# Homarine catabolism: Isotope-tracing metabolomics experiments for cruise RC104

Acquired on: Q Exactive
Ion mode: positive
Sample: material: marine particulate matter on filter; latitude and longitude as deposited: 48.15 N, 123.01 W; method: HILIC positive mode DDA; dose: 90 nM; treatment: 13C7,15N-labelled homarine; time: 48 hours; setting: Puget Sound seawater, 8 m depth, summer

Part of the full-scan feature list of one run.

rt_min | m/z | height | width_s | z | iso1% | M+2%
6.62 | 132.0654 | 9.3e3 | 37 | - | - | -
6.62 | 186.1851 | 8.9e3 | 13 | - | - | -
6.62 | 237.1958 | 8.4e3 | 12 | - | - | -
6.62 | 193.0946 | 8.4e3 | 22 | - | - | -
6.62 | 275.1749 | 8.3e3 | 12 | - | - | -
6.62 | 188.0242 | 8.2e3 | 8 | - | - | -
6.64 | 199.1803 | 1.4e4 | 19 | - | - | -
6.64 | 269.1605 | 1.2e4 | 22 | - | - | -
6.64 | 220.1693 | 1.1e4 | 67 | - | - | -
6.64 | 258.2788 | 9.1e3 | 22 | - | - | -
6.64 | 151.0864 | 8.0e3 | 50 | - | - | -
6.66 | 225.2071 | 5.8e4 | 105 | - | - | -
6.66 | 158.0810 | 1.3e4 | 46 | - | - | -
6.66 | 226.1799 | 1.2e4 | 21 | - | - | -
6.66 | 371.3261 | 1.1e4 | 54 | - | - | -
6.69 | 68.0501 | 9.2e3 | 22 | - | - | -
6.69 | 180.1017 | 9.2e3 | 8 | - | - | -
6.71 | 144.1381 | 1.2e4 | 24 | - | - | -
6.71 | 65.0267 | 1.2e4 | 18 | - | - | -
6.71 | 215.0880 | 9.0e3 | 22 | - | - | -
6.71 | 158.0961 | 8.2e3 | 35 | - | - | -
6.74 | 137.1072 | 1.2e4 | 68 | - | - | -
6.74 | 222.1122 | 7.6e3 | 41 | - | - | -
6.76 | 105.0701 | 1.8e4 | 16 | - | - | -
6.76 | 235.0801 | 1.6e4 | 74 | - | - | -
6.76 | 330.2633 | 1.0e4 | 50 | - | - | -
6.76 | 146.1085 | 8.4e3 | 11 | - | - | -
6.78 | 245.0951 | 8.8e3 | 28 | - | - | -
6.80 | 193.1334 | 1.3e4 | 25 | - | - | -
6.82 | 195.1225 | 1.2e4 | 17 | - | - | -
6.82 | 229.1544 | 8.2e3 | 24 | - | - | -
6.84 | 100.1124 | 4.8e4 | 36 | - | - | -
6.87 | 162.1122 | 2.4e4 | 11 | - | - | -
6.87 | 131.0815 | 1.5e4 | 34 | - | - | -
6.87 | 160.0244 | 1.4e4 | 12 | - | - | -
6.87 | 165.1385 | 8.9e3 | 53 | - | - | -
6.87 | 83.0860 | 8.7e3 | 21 | - | - | -
6.87 | 278.2110 | 8.2e3 | 37 | - | - | -
6.89 | 233.1209 | 8.0e3 | 16 | - | - | -
6.89 | 213.0936 | 7.8e3 | 21 | - | - | -
6.92 | 137.0354 | 1.7e4 | 14 | - | - | -
6.92 | 154.0722 | 1.4e4 | 28 | - | - | -
6.92 | 246.1098 | 1.1e4 | 46 | - | - | -
6.94 | 185.1072 | 1.7e4 | 21 | - | - | -
6.94 | 181.0094 | 1.3e4 | 21 | - | - | -
6.94 | 105.0701 | 7.6e3 | 9 | - | - | -
6.97 | 232.1180 | 3.6e4 | 25 | - | - | -
6.97 | 198.0984 | 2.4e4 | 26 | - | - | -
6.97 | 110.0351 | 2.3e4 | 24 | - | - | -
6.97 | 223.0338 | 2.1e4 | 43 | - | - | -
6.97 | 137.0561 | 2.0e4 | 11 | - | - | -
6.97 | 142.0561 | 1.6e4 | 14 | - | - | -
6.97 | 208.0827 | 1.3e4 | 14 | - | - | -
6.97 | 148.0965 | 1.3e4 | 18 | - | - | -
6.99 | 98.9845 | 4.4e4 | 58 | - | - | -
6.99 | 183.1005 | 4.3e4 | 23 | - | - | -
6.99 | 225.1455 | 9.3e3 | 28 | - | - | -
6.99 | 162.0313 | 8.7e3 | 24 | - | - | -
6.99 | 147.9835 | 8.1e3 | 33 | - | - | -
6.99 | 137.4616 | 7.9e3 | 11 | - | - | -
7.01 | 175.0015 | 6.2e4 | 27 | 1 | 14 | -
7.01 | 140.0430 | 3.8e4 | 27 | - | - | -
7.01 | 141.0527 | 2.6e4 | 24 | - | - | -
7.01 | 295.0658 | 2.5e4 | 16 | - | - | -
7.01 | 160.0246 | 2.3e4 | 14 | - | - | -
7.01 | 94.0404 | 1.0e4 | 21 | - | - | -
7.01 | 127.0155 | 8.2e3 | 30 | - | - | -
7.01 | 136.6315 | 8.0e3 | 7 | - | - | -
7.03 | 240.1088 | 2.8e4 | 23 | - | - | -
7.03 | 142.0498 | 1.6e4 | 24 | - | - | -
7.03 | 143.0532 | 1.3e4 | 19 | - | - | -
7.03 | 200.0541 | 1.2e4 | 25 | - | - | -
7.03 | 195.0987 | 1.1e4 | 20 | - | - | -
7.03 | 145.0970 | 1.1e4 | 65 | - | - | -
7.03 | 93.0218 | 1.0e4 | 72 | - | - | -
7.03 | 147.9590 | 7.9e3 | 48 | - | - | -
7.03 | 200.1280 | 7.8e3 | 47 | - | - | -
7.06 | 100.0524 | 1.0e4 | 14 | - | - | -
7.06 | 215.0884 | 9.4e3 | 32 | - | - | -
7.06 | 364.1357 | 8.6e3 | 18 | - | - | -
7.08 | 141.0464 | 3.8e4 | 25 | - | - | -
7.08 | 150.0773 | 3.1e4 | 18 | - | - | -
7.08 | 119.0353 | 1.6e4 | 28 | - | - | -
7.10 | 139.0725 | 5.9e4 | 20 | - | - | -
7.10 | 157.0831 | 3.9e4 | 20 | - | - | -
7.10 | 178.0861 | 7.8e3 | 29 | - | - | -
7.13 | 245.0158 | 1.5e4 | 38 | - | - | -
7.13 | 172.0966 | 1.4e4 | 33 | - | - | -
7.13 | 100.0527 | 1.0e4 | 11 | - | - | -
7.15 | 113.0477 | 4.1e4 | 38 | - | - | -
7.15 | 218.1021 | 3.0e4 | 21 | - | - | -
7.15 | 196.0636 | 2.5e4 | 21 | - | - | -
7.17 | 250.0795 | 3.7e4 | 21 | - | - | -
7.17 | 116.0578 | 2.4e4 | 40 | - | - | -
7.17 | 455.1881 | 1.9e4 | 14 | - | - | -
7.17 | 115.0607 | 1.8e4 | 29 | - | - | -
7.19 | 142.0562 | 1.0e4 | 7 | - | - | -
7.19 | 147.0803 | 8.4e3 | 20 | - | - | -
7.19 | 396.3942 | 8.2e3 | 40 | - | - | -
7.22 | 109.0762 | 2.8e4 | 29 | - | - | -
7.24 | 168.1493 | 6.1e4 | 22 | - | - | -
7.24 | 148.0966 | 4.2e4 | 14 | - | - | -
7.24 | 242.2223 | 2.5e4 | 74 | - | - | -
7.24 | 195.1225 | 1.3e4 | 14 | - | - | -
7.24 | 148.0390 | 1.0e4 | 41 | - | - | -
7.24 | 392.2869 | 9.0e3 | 37 | - | - | -
7.24 | 234.9175 | 7.8e3 | 16 | - | - | -
7.26 | 226.9361 | 8.0e3 | 11 | - | - | -
7.26 | 240.1702 | 8.0e3 | 22 | - | - | -
7.26 | 96.0447 | 7.9e3 | 18 | - | - | -
7.26 | 145.0988 | 7.9e3 | 23 | - | - | -
7.26 | 224.1278 | 7.6e3 | 26 | - | - | -
7.29 | 354.1628 | 1.8e4 | 12 | - | - | -
7.31 | 263.1109 | 3.9e4 | 16 | 1 | 18 | -
7.31 | 206.0455 | 2.5e4 | 16 | - | - | -
7.31 | 94.5470 | 1.7e4 | 23 | - | - | -
7.31 | 311.1403 | 1.3e4 | 23 | - | - | -
7.31 | 269.1128 | 1.3e4 | 29 | - | - | -
7.31 | 110.0715 | 1.2e4 | 40 | - | - | -
7.31 | 314.1802 | 1.0e4 | 26 | - | - | -
7.31 | 202.9214 | 1.0e4 | 39 | - | - | -
7.31 | 214.0642 | 9.3e3 | 40 | - | - | -
7.33 | 286.1411 | 5.0e4 | 21 | - | - | -
7.33 | 148.0966 | 4.3e4 | 15 | - | - | -
7.33 | 229.1214 | 3.7e4 | 20 | - | - | -
7.33 | 77.0733 | 1.6e4 | 15 | - | - | -
7.33 | 222.0193 | 1.5e4 | 12 | - | - | -
7.33 | 244.1176 | 1.1e4 | 69 | - | - | -
7.33 | 96.0641 | 8.6e3 | 28 | - | - | -
7.33 | 183.0755 | 8.6e3 | 22 | - | - | -
7.35 | 151.1439 | 2.3e4 | 12 | - | - | -
7.35 | 141.1133 | 1.8e4 | 48 | - | - | -
7.35 | 150.1123 | 1.8e4 | 14 | - | - | -
7.35 | 104.1072 | 1.7e4 | 21 | - | - | -
7.35 | 198.1123 | 1.2e4 | 37 | - | - | -
7.35 | 196.0802 | 1.1e4 | 40 | - | - | -
7.35 | 146.0809 | 1.1e4 | 41 | - | - | -
7.35 | 166.9747 | 8.8e3 | 12 | - | - | -
7.35 | 180.1017 | 8.6e3 | 47 | - | - | -
7.35 | 157.0283 | 8.2e3 | 33 | - | - | -
7.35 | 173.1284 | 8.0e3 | 16 | - | - | -
7.38 | 340.1545 | 4.4e4 | 20 | - | - | -
7.38 | 85.0513 | 3.8e4 | 19 | - | - | -
7.38 | 251.1023 | 3.0e4 | 23 | - | - | -
7.38 | 310.1286 | 2.4e4 | 12 | - | - | -
7.38 | 164.0704 | 1.9e4 | 18 | - | - | -
7.38 | 226.1071 | 1.6e4 | 25 | - | - | -
7.38 | 143.0483 | 1.3e4 | 46 | - | - | -
7.38 | 228.2319 | 1.2e4 | 44 | - | - | -
7.38 | 234.0560 | 1.2e4 | 25 | - | - | -
7.38 | 258.1445 | 1.2e4 | 30 | - | - | -
7.38 | 226.1309 | 1.2e4 | 20 | - | - | -
7.38 | 283.9021 | 1.1e4 | 16 | - | - | -
7.38 | 142.0516 | 1.1e4 | 49 | - | - | -
7.38 | 286.3939 | 1.1e4 | 21 | - | - | -
7.38 | 213.0939 | 9.2e3 | 11 | - | - | -
7.38 | 114.0574 | 9.1e3 | 35 | - | - | -
7.38 | 127.4441 | 8.5e3 | 16 | - | - | -
7.38 | 181.1625 | 8.4e3 | 13 | - | - | -
7.40 | 338.1599 | 3.8e4 | 16 | - | - | -
7.40 | 208.0966 | 1.7e4 | 30 | - | - | -
7.40 | 216.0581 | 1.5e4 | 28 | - | - | -
7.40 | 241.0815 | 1.3e4 | 22 | - | - | -
7.40 | 197.0918 | 1.2e4 | 24 | - | - | -
7.40 | 190.0496 | 1.2e4 | 29 | - | - | -
7.40 | 255.1448 | 9.6e3 | 60 | - | - | -
7.40 | 159.1036 | 8.6e3 | 10 | - | - | -
7.40 | 190.9570 | 7.9e3 | 8 | - | - | -
7.40 | 168.1228 | 7.6e3 | 18 | - | - | -
7.42 | 133.0988 | 4.6e4 | 12 | - | - | -
7.42 | 84.0579 | 3.7e4 | 19 | - | - | -
7.42 | 270.1206 | 3.1e4 | 22 | - | - | -
7.42 | 158.1174 | 1.7e4 | 24 | - | - | -
7.42 | 134.1061 | 1.4e4 | 25 | - | - | -
7.42 | 236.0729 | 1.4e4 | 31 | - | - | -
7.42 | 332.1850 | 9.5e3 | 59 | - | - | -
7.42 | 128.0791 | 9.2e3 | 20 | - | - | -
7.42 | 222.1122 | 9.0e3 | 13 | - | - | -
7.42 | 275.1751 | 8.7e3 | 43 | - | - | -
7.45 | 125.1073 | 3.4e4 | 99 | - | - | -
7.45 | 158.0941 | 2.1e4 | 17 | - | - | -
7.45 | 114.0511 | 1.1e4 | 35 | - | - | -
7.45 | 78.0805 | 8.8e3 | 17 | - | - | -
7.45 | 65.0267 | 8.6e3 | 32 | - | - | -
7.45 | 236.1642 | 8.5e3 | 25 | - | - | -
7.47 | 191.1105 | 2.0e4 | 76 | - | - | -
7.47 | 238.1155 | 1.3e4 | 14 | - | - | -
7.47 | 182.0810 | 1.2e4 | 35 | - | - | -
7.47 | 324.2164 | 7.9e3 | 13 | - | - | -
7.49 | 244.1111 | 2.2e4 | 24 | - | - | -
7.49 | 134.0324 | 1.8e4 | 15 | - | - | -
7.49 | 235.0900 | 1.8e4 | 21 | - | - | -
7.49 | 162.9842 | 1.7e4 | 25 | - | - | -
7.49 | 176.0656 | 1.5e4 | 27 | - | - | -
7.49 | 137.0265 | 1.3e4 | 27 | - | - | -
7.49 | 158.9859 | 9.1e3 | 13 | - | - | -
7.49 | 212.0738 | 8.5e3 | 34 | - | - | -
7.49 | 102.1280 | 8.5e3 | 5 | - | - | -
7.51 | 183.0762 | 2.9e4 | 10 | - | - | -
7.51 | 100.0396 | 2.1e4 | 84 | - | - | -
7.51 | 118.1096 | 2.0e4 | 6 | - | - | -
7.51 | 95.0495 | 1.5e4 | 45 | - | - | -
7.51 | 236.1241 | 1.4e4 | 26 | - | - | -
7.51 | 135.1055 | 1.3e4 | 18 | - | - | -
7.51 | 115.0544 | 9.2e3 | 36 | - | - | -
7.51 | 206.0248 | 8.1e3 | 29 | - | - | -
7.53 | 276.1009 | 3.0e4 | 22 | - | - | -
7.53 | 168.0653 | 2.8e4 | 26 | - | - | -
7.53 | 115.0607 | 1.9e4 | 6 | - | - | -
7.53 | 98.0716 | 1.6e4 | 81 | - | - | -
7.53 | 111.0393 | 1.6e4 | 27 | - | - | -
7.53 | 89.0795 | 1.2e4 | 11 | - | - | -
7.53 | 217.0680 | 1.2e4 | 17 | - | - | -
7.53 | 129.1022 | 9.6e3 | 12 | - | - | -
7.53 | 188.0264 | 8.5e3 | 12 | - | - | -
7.53 | 367.3313 | 8.4e3 | 13 | - | - | -
7.53 | 167.0472 | 8.2e3 | 35 | - | - | -
7.55 | 78.9562 | 2.1e4 | 76 | - | - | -
7.55 | 134.1022 | 1.0e4 | 17 | - | - | -
7.55 | 215.0887 | 1.0e4 | 25 | - | - | -
7.55 | 216.0953 | 9.4e3 | 42 | - | - | -
7.55 | 371.3263 | 7.6e3 | 11 | - | - | -
7.58 | 133.0989 | 3.8e4 | 37 | - | - | -
7.58 | 176.0859 | 3.3e4 | 21 | - | - | -
7.58 | 329.2793 | 1.9e4 | 81 | - | - | -
7.58 | 256.0586 | 1.5e4 | 56 | - | - | -
7.59 | 162.0759 | 6.7e4 | 27 | - | - | -
7.59 | 62.9824 | 5.8e4 | 96 | - | - | -
7.59 | 206.1385 | 1.6e4 | 26 | - | - | -
7.59 | 168.9458 | 1.4e4 | 41 | - | - | -
7.61 | 88.1125 | 4.3e4 | 23 | - | - | -
7.61 | 211.1075 | 2.1e4 | 40 | - | - | -
7.61 | 118.2056 | 1.3e4 | 6 | - | - | -
7.61 | 216.0962 | 1.2e4 | 14 | - | - | -
7.61 | 117.1024 | 1.1e4 | 10 | - | - | -
7.61 | 186.1851 | 8.6e3 | 17 | - | - | -
7.61 | 708.5101 | 7.6e3 | 7 | - | - | -
7.64 | 115.0504 | 9.9e3 | 17 | - | - | -
7.64 | 170.1286 | 9.8e3 | 21 | - | - | -
7.66 | 73.0766 | 3.1e4 | 57 | - | - | -
7.66 | 118.1769 | 1.7e4 | 10 | - | - | -
7.66 | 190.1265 | 1.0e4 | 17 | - | - | -
7.68 | 176.1278 | 3.8e4 | 11 | - | - | -
7.68 | 182.1174 | 2.4e4 | 25 | - | - | -
7.68 | 145.9853 | 1.9e4 | 63 | - | - | -
7.68 | 520.3545 | 1.5e4 | 36 | - | - | -
7.70 | 192.1228 | 6.5e4 | 28 | - | - | -
7.70 | 161.0919 | 5.5e4 | 34 | - | - | -
7.70 | 144.9273 | 4.9e4 | 81 | - | - | -
7.70 | 67.0423 | 2.2e4 | 69 | - | - | -
7.70 | 193.1545 | 2.1e4 | 21 | - | - | -
7.70 | 232.1289 | 1.4e4 | 11 | - | - | -
7.70 | 142.1225 | 1.2e4 | 10 | - | - | -
7.70 | 231.1337 | 8.7e3 | 8 | - | - | -
7.72 | 117.9679 | 1.4e4 | 8 | - | - | -
7.74 | 75.0559 | 2.4e4 | 49 | - | - | -
7.74 | 184.1330 | 2.1e4 | 11 | - | - | -
7.76 | 118.2056 | 6.2e4 | 6 | - | - | -
7.76 | 137.0265 | 3.6e4 | 11 | - | - | -
7.76 | 120.9722 | 2.9e4 | 50 | - | - | -
7.76 | 121.0937 | 2.8e4 | 7 | - | - | -
7.76 | 142.0862 | 2.3e4 | 28 | - | - | -
7.76 | 260.1504 | 1.5e4 | 32 | - | - | -
7.78 | 101.1076 | 2.6e4 | 54 | - | - | -
7.80 | 80.0500 | 2.4e4 | 16 | - | - | -
7.82 | 208.1000 | 4.2e4 | 13 | - | - | -
7.82 | 198.1850 | 4.2e4 | 107 | - | - | -
7.82 | 137.9837 | 2.6e4 | 12 | - | - | -
7.84 | 118.1050 | 6.7e4 | 16 | - | - | -
7.84 | 118.0685 | 6.0e4 | 16 | - | - | -
7.84 | 117.9969 | 3.5e4 | 10 | - | - | -
7.84 | 118.0555 | 2.8e4 | 7 | - | - | -
7.84 | 66.0345 | 2.3e4 | 14 | - | - | -
7.84 | 173.0420 | 2.2e4 | 7 | - | - | -
7.86 | 118.2057 | 6.6e4 | 10 | - | - | -
7.86 | 118.1186 | 3.8e4 | 17 | - | - | -
7.86 | 118.2044 | 3.4e4 | 16 | - | - | -
7.86 | 100.0793 | 2.9e4 | 8 | - | - | -
7.86 | 118.0396 | 2.8e4 | 10 | - | - | -
7.86 | 118.0051 | 2.7e4 | 11 | - | - | -
7.86 | 282.1193 | 2.4e4 | 17 | - | - | -
7.88 | 84.0579 | 5.8e4 | 31 | - | - | -
7.88 | 178.1224 | 2.7e4 | 23 | - | - | -
7.88 | 182.0844 | 2.1e4 | 30 | - | - | -
7.88 | 111.0554 | 2.1e4 | 14 | - | - | -
7.88 | 213.0943 | 1.7e4 | 31 | - | - | -
7.90 | 243.1529 | 4.6e4 | 21 | - | - | -
7.90 | 124.1002 | 3.1e4 | 14 | - | - | -
7.92 | 250.0506 | 4.0e4 | 58 | - | - | -
7.92 | 156.9905 | 2.9e4 | 133 | - | - | -
7.94 | 130.0498 | 5.1e4 | 30 | - | - | -
7.94 | 102.0552 | 5.0e4 | 24 | - | - | -
7.94 | 118.1771 | 4.8e4 | 22 | - | - | -
7.94 | 205.1262 | 4.7e4 | 17 | - | - | -
7.94 | 118.1147 | 3.5e4 | 21 | - | - | -
7.94 | 149.0133 | 2.6e4 | 14 | - | - | -
7.96 | 148.0425 | 4.3e4 | 13 | - | - | -
7.98 | 178.1297 | 4.5e4 | 20 | - | - | -
7.98 | 187.1075 | 3.6e4 | 76 | - | - | -
7.98 | 104.0531 | 3.4e4 | 13 | - | - | -
7.98 | 118.0607 | 2.9e4 | 9 | - | - | -
7.98 | 229.9942 | 2.6e4 | 33 | - | - | -
7.98 | 260.1505 | 2.4e4 | 26 | - | - | -
7.98 | 60.0581 | 2.2e4 | 17 | - | - | -
8.01 | 105.0742 | 6.0e4 | 93 | - | - | -
8.01 | 194.0456 | 3.6e4 | 15 | - | - | -
8.01 | 192.0616 | 2.6e4 | 15 | - | - | -
8.03 | 186.0385 | 3.4e4 | 9 | - | - | -
8.03 | 273.2532 | 2.0e4 | 14 | - | - | -
8.05 | 290.0855 | 5.0e4 | 17 | - | - | -
8.05 | 88.0955 | 3.0e4 | 67 | - | - | -
8.05 | 161.0959 | 2.1e4 | 9 | - | - | -
8.07 | 61.0403 | 6.1e4 | 23 | - | - | -
8.07 | 158.1650 | 3.9e4 | 108 | - | - | -
8.07 | 153.0535 | 2.5e4 | 11 | - | - | -
8.07 | 240.1420 | 1.7e4 | 59 | - | - | -
8.09 | 257.1526 | 5.2e4 | 82 | - | - | -
8.09 | 205.0931 | 5.0e4 | 13 | - | - | -
8.09 | 231.0281 | 4.1e4 | 21 | - | - | -
8.09 | 191.1024 | 2.4e4 | 31 | - | - | -
8.09 | 82.0531 | 1.8e4 | 9 | - | - | -
8.09 | 286.2121 | 1.7e4 | 17 | - | - | -
8.09 | 193.0203 | 1.6e4 | 16 | - | - | -
8.09 | 165.0599 | 1.5e4 | 14 | - | - | -
8.09 | 215.0886 | 1.4e4 | 9 | - | - | -
8.09 | 244.1904 | 8.7e3 | 16 | - | - | -
8.11 | 118.1101 | 6.6e4 | 9 | - | - | -
8.11 | 116.1265 | 1.9e4 | 110 | - | - | -
8.11 | 165.0536 | 1.3e4 | 14 | - | - | -
8.11 | 228.9601 | 1.1e4 | 6 | - | - | -
8.13 | 118.0631 | 6.6e4 | 14 | - | - | -
8.13 | 231.1336 | 6.0e4 | 21 | - | - | -
8.13 | 94.5459 | 3.9e4 | 23 | - | - | -
8.13 | 285.1997 | 1.6e4 | 24 | - | - | -
8.13 | 186.0888 | 1.5e4 | 11 | - | - | -
8.13 | 492.3229 | 1.4e4 | 17 | - | - | -
8.13 | 292.0665 | 1.1e4 | 5 | - | - | -
8.13 | 212.0737 | 1.1e4 | 28 | - | - | -
8.15 | 148.0966 | 5.7e4 | 21 | - | - | -
8.15 | 270.0846 | 2.7e4 | 10 | - | - | -
8.15 | 372.1509 | 1.6e4 | 7 | - | - | -
8.15 | 111.0555 | 1.5e4 | 49 | - | - | -
8.15 | 196.0802 | 1.2e4 | 38 | - | - | -
8.15 | 217.1181 | 1.2e4 | 20 | - | - | -
8.15 | 162.9289 | 1.1e4 | 27 | - | - | -
8.15 | 242.2223 | 9.9e3 | 16 | - | - | -
8.15 | 117.1024 | 9.6e3 | 22 | - | - | -
8.18 | 140.0494 | 3.4e4 | 16 | - | - | -
8.18 | 137.9837 | 2.6e4 | 29 | - | - | -
8.18 | 329.2793 | 1.8e4 | 6 | - | - | -
8.18 | 258.1445 | 1.7e4 | 12 | - | - | -
8.18 | 213.1231 | 1.5e4 | 72 | - | - | -
8.18 | 98.0717 | 1.3e4 | 68 | - | - | -
8.18 | 217.0886 | 1.3e4 | 24 | - | - | -
8.18 | 83.0749 | 9.4e3 | 24 | - | - | -
8.18 | 153.0326 | 9.1e3 | 12 | - | - | -
8.20 | 327.1406 | 1.9e4 | 16 | - | - | -
8.20 | 125.0710 | 1.7e4 | 42 | - | - | -
8.20 | 107.0606 | 1.5e4 | 48 | - | - | -
8.20 | 357.1875 | 1.3e4 | 15 | - | - | -
8.20 | 83.0659 | 1.3e4 | 7 | - | - | -
8.20 | 154.0860 | 1.2e4 | 18 | - | - | -
8.20 | 89.0714 | 1.2e4 | 99 | - | - | -
8.20 | 94.0529 | 9.5e3 | 21 | - | - | -
8.20 | 396.3944 | 9.3e3 | 23 | - | - | -
8.22 | 138.0427 | 5.8e4 | 14 | - | - | -
8.22 | 145.9853 | 1.9e4 | 37 | - | - | -
8.22 | 110.0351 | 1.5e4 | 11 | - | - | -
8.22 | 208.1694 | 1.5e4 | 75 | - | - | -
8.22 | 162.9842 | 1.3e4 | 36 | - | - | -
8.22 | 356.1910 | 1.2e4 | 11 | - | - | -
8.22 | 197.1283 | 8.2e3 | 11 | - | - | -
8.22 | 324.2164 | 7.8e3 | 20 | - | - | -
8.24 | 189.0737 | 1.4e4 | 24 | - | - | -
8.24 | 118.1107 | 1.3e4 | 8 | - | - | -
8.24 | 106.9718 | 1.2e4 | 19 | - | - | -
8.24 | 170.1286 | 1.1e4 | 14 | - | - | -
8.24 | 195.1225 | 1.1e4 | 19 | - | - | -
8.26 | 102.1280 | 2.7e4 | 27 | - | - | -
8.26 | 138.4748 | 1.9e4 | 18 | - | - | -
8.26 | 211.1075 | 1.9e4 | 53 | - | - | -
8.26 | 126.0774 | 8.0e3 | 8 | - | - | -
8.29 | 182.1538 | 3.2e4 | 29 | - | - | -
8.29 | 106.0528 | 2.5e4 | 86 | - | - | -
8.29 | 151.1309 | 2.2e4 | 41 | - | - | -
8.29 | 178.1224 | 1.9e4 | 22 | - | - | -
8.29 | 112.0871 | 1.3e4 | 45 | - | - | -
8.29 | 216.0952 | 7.8e3 | 14 | - | - | -
8.31 | 159.0915 | 4.7e4 | 24 | - | - | -
8.31 | 94.5465 | 3.7e4 | 46 | - | - | -
8.31 | 138.0843 | 2.6e4 | 11 | - | - | -
8.31 | 189.0868 | 1.5e4 | 28 | - | - | -
8.31 | 202.9178 | 1.1e4 | 23 | - | - | -
8.31 | 226.1798 | 1.1e4 | 24 | - | - | -
8.34 | 163.0326 | 2.7e4 | 28 | - | - | -
8.34 | 138.0253 | 2.5e4 | 19 | - | - | -
8.34 | 215.0888 | 1.1e4 | 31 | - | - | -
8.34 | 219.9890 | 7.6e3 | 15 | - | - | -
8.36 | 186.9438 | 3.8e4 | 68 | - | - | -
8.36 | 206.1207 | 1.9e4 | 19 | - | - | -
